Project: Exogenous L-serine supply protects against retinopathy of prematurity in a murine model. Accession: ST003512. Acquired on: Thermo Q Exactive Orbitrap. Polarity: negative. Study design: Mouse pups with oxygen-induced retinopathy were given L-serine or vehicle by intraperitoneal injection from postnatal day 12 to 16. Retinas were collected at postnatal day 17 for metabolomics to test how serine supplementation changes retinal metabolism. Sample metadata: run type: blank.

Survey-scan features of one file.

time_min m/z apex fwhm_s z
21.97 80.0105 9.7e3 22 -
21.97 312.8746 7.9e3 37 -
22.00 159.0080 2.1e4 26 -
22.00 94.9629 2.1e4 8 -
22.00 118.9563 1.7e4 39 -
22.00 272.9205 1.3e4 22 -
22.00 697.7245 5.7e3 10 -
22.02 206.9485 1.9e4 17 -
22.02 522.8050 1.9e4 19 -
22.02 644.7434 1.7e4 17 -
22.02 347.8845 1.7e4 15 -
22.02 472.8071 1.6e4 29 -
22.02 383.8548 1.3e4 19 -
22.02 562.7976 1.0e4 17 -
22.02 506.8309 9.4e3 18 -
22.02 750.7066 9.0e3 14 -
22.02 450.8281 8.1e3 35 -
22.02 469.8227 7.6e3 17 -
22.02 516.7971 6.6e3 35 -
22.02 101.9795 6.6e3 33 -
22.02 583.7739 6.5e3 13 -
22.02 978.6092 5.2e3 17 -
22.04 456.8332 2.9e4 22 -
22.04 408.8536 2.3e4 15 1
22.04 375.8677 2.2e4 13 -
22.04 355.8715 2.2e4 15 -
22.04 440.8592 1.7e4 17 -
22.04 424.8277 1.7e4 24 -
22.04 200.9405 1.6e4 19 -
22.04 628.7694 1.5e4 15 -
22.04 246.9027 9.8e3 55 -
22.04 872.6453 8.4e3 13 -
22.04 578.7714 7.9e3 22 -
22.04 840.6977 7.5e3 17 -
22.04 612.7947 7.3e3 14 -
22.04 656.7519 7.0e3 19 -
22.04 392.8615 6.4e3 17 -
22.04 434.8124 6.3e3 32 -
22.04 500.8230 5.9e3 17 -
22.04 160.0501 5.8e3 83 -
22.04 686.7326 5.7e3 11 -
22.04 611.7562 5.7e3 14 -
22.04 709.7340 5.5e3 13 -
22.04 962.6343 5.3e3 11 -
22.04 546.8237 5.1e3 11 -
22.07 363.8585 2.1e4 17 -
22.07 131.0349 2.0e4 22 -
22.07 157.0505 1.5e4 13 -
22.07 96.9869 1.1e4 17 -
22.07 171.0662 1.0e4 33 -
22.07 367.8807 9.8e3 14 -
22.07 856.6708 8.8e3 15 -
22.07 572.7663 8.1e3 24 -
22.07 636.7564 7.0e3 15 -
22.07 149.0453 6.7e3 10 -
22.07 352.8671 6.4e3 42 -
22.07 187.0611 6.3e3 100 -
22.07 591.7610 6.1e3 17 -
22.09 139.9741 2.0e4 28 -
22.11 288.8944 9.2e3 54 -
22.11 418.8387 7.9e3 17 -
22.11 466.8019 6.3e3 40 -
22.11 400.8483 6.2e3 14 -
22.11 556.7923 5.8e3 28 -
22.11 227.0344 5.8e3 33 -
22.11 485.7965 5.7e3 18 -
22.14 94.9962 2.4e4 6 -
22.14 538.7791 1.4e4 24 -
22.14 672.7255 7.5e3 28 -
22.14 391.8417 6.2e3 18 -
22.14 594.7452 5.7e3 26 -
22.16 554.7525 6.6e3 33 -
22.18 284.8971 1.5e4 39 -
22.18 282.2507 5.4e3 119 -
22.21 241.2160 5.9e3 69 -
22.23 194.9383 1.3e4 8 -
22.23 368.8408 7.5e3 46 -
22.23 449.8086 6.2e3 18 -
22.23 311.8799 5.3e3 29 -
22.25 180.9307 5.5e3 47 -
22.25 528.8055 5.1e3 79 -
22.27 149.0454 7.4e3 12 -
22.27 410.8234 5.3e3 18 -
22.30 132.0553 2.2e4 14 -
22.30 276.8525 8.2e3 25 -
22.30 119.0394 8.1e3 17 -
22.30 544.7800 7.1e3 25 -
22.32 134.0454 7.2e3 14 -
22.34 146.9645 1.1e4 19 -
22.39 194.9384 2.6e4 13 -
22.39 185.8668 1.7e4 459 -
22.39 297.7669 7.2e3 54 -
22.41 295.7688 7.8e3 57 -
22.44 185.0893 3.0e4 24 1
22.44 134.0456 8.5e3 14 -
22.44 181.0580 7.7e3 24 -
22.46 201.0633 7.1e3 15 -
22.46 78.3838 5.7e3 17 -
22.48 230.0745 1.7e4 22 -
22.48 360.8378 6.0e3 22 -
22.51 94.9958 3.2e4 13 -
22.51 229.0793 2.3e4 19 -
22.51 319.0622 1.4e4 18 -
22.51 245.0533 1.0e4 21 -
22.51 119.0388 9.5e3 15 -
22.51 313.1845 8.4e3 15 -
22.53 137.0261 1.9e4 902 -
22.55 462.3056 5.2e3 106 -
22.58 172.9150 1.8e4 18 -
22.60 76.9564 9.2e3 91 -
22.64 78.3842 6.3e3 47 -
22.64 175.0607 5.8e3 19 -
22.64 344.8638 5.4e3 25 -
22.67 119.0394 9.5e3 26 -
22.67 78.3844 6.8e3 55 -
22.67 84.7049 6.1e3 47 -
22.69 94.9962 3.4e4 15 -
22.69 178.0583 1.3e4 23 -
22.69 88.4885 5.6e3 44 -
22.69 211.0588 5.3e3 19 -
22.71 195.0849 2.4e4 21 -
22.71 134.0456 8.0e3 11 -
22.71 301.0494 6.8e3 22 -
22.71 293.1744 5.9e3 23 -
22.71 317.0231 5.4e3 19 -
22.74 235.0775 8.5e3 21 -
22.74 156.0763 7.0e3 22 -
22.76 136.9350 1.1e4 28 -
22.76 205.0931 9.8e3 21 -
22.78 138.0920 2.0e4 22 -
22.78 221.9410 5.2e3 40 -
22.80 172.9970 1.4e4 21 -
22.83 154.9805 7.7e3 36 -
22.83 147.0283 5.3e3 37 -
22.85 84.7054 6.3e3 35 -
22.96 145.0505 1.1e4 17 -
22.96 154.9108 8.3e3 36 -
22.96 150.9455 6.1e3 73 -
22.99 254.8735 6.2e3 76 -
23.03 94.9621 3.2e4 5 -
23.06 338.8588 1.1e4 113 -
23.08 134.0455 6.3e3 8 -
23.08 167.9856 6.1e3 54 -
23.08 173.9606 5.7e3 29 -
23.08 208.8341 5.3e3 23 -
23.10 272.8820 1.3e4 223 -
23.10 344.8519 1.0e4 86 -
23.13 120.0189 2.9e4 66 -
23.13 278.8801 1.4e4 98 -
23.15 172.9154 2.1e4 19 -
23.15 115.0022 5.9e3 26 -
23.17 118.9923 9.0e3 43 -
23.22 172.9276 1.5e4 200 -
23.22 84.7064 6.1e3 10 -
23.22 204.9382 5.9e3 24 -
23.24 172.9973 1.7e4 10 -
23.24 250.9050 1.5e4 185 -
23.24 76.9810 9.9e3 47 -
23.24 278.8920 7.4e3 19 -
23.24 134.0456 6.4e3 8 -
23.26 316.8765 1.2e4 98 -
23.29 78.3853 5.7e3 22 -
23.29 200.9434 5.3e3 25 -
23.33 172.9151 2.1e4 7 -
23.33 117.9272 1.5e4 222 -
23.33 118.9918 9.0e3 8 -
23.33 134.0456 7.7e3 6 -
23.33 88.4882 5.3e3 18 -
23.33 95.0295 5.1e3 36 -
23.36 136.9350 1.3e4 30 -
23.36 154.9107 9.7e3 10 -
23.36 76.9564 9.6e3 8 -
23.36 175.0609 6.8e3 21 -
23.38 149.0452 6.7e3 14 -
23.38 78.3843 6.3e3 40 -
23.38 187.0611 5.4e3 19 -
23.40 195.9044 1.7e4 109 -
23.40 176.9277 1.4e4 43 -
23.40 328.8780 1.1e4 258 -
23.43 119.0392 9.2e3 10 -
23.45 145.0505 1.7e4 14 -
23.47 94.9963 3.2e4 14 -
23.47 172.9985 1.5e4 17 -
23.49 178.9823 2.7e4 80 -
23.52 238.8874 1.1e4 113 -
23.54 159.1123 1.2e4 29 -
23.54 157.0505 9.6e3 8 -
23.54 95.0237 7.1e3 40 -
23.54 74.9923 6.0e3 58 -
23.56 105.0444 9.2e3 11 -
23.56 144.0552 5.7e3 25 -
23.61 134.0455 7.9e3 6 -
23.61 827.9733 5.2e3 7 -
23.63 136.9350 1.5e4 26 -
23.66 238.8993 1.2e4 119 -
23.68 134.8633 8.6e3 40 -
23.68 84.7064 6.3e3 15 -
23.68 121.0198 6.1e3 84 -
23.68 372.8341 5.6e3 30 -
23.68 341.1944 5.3e3 248 -
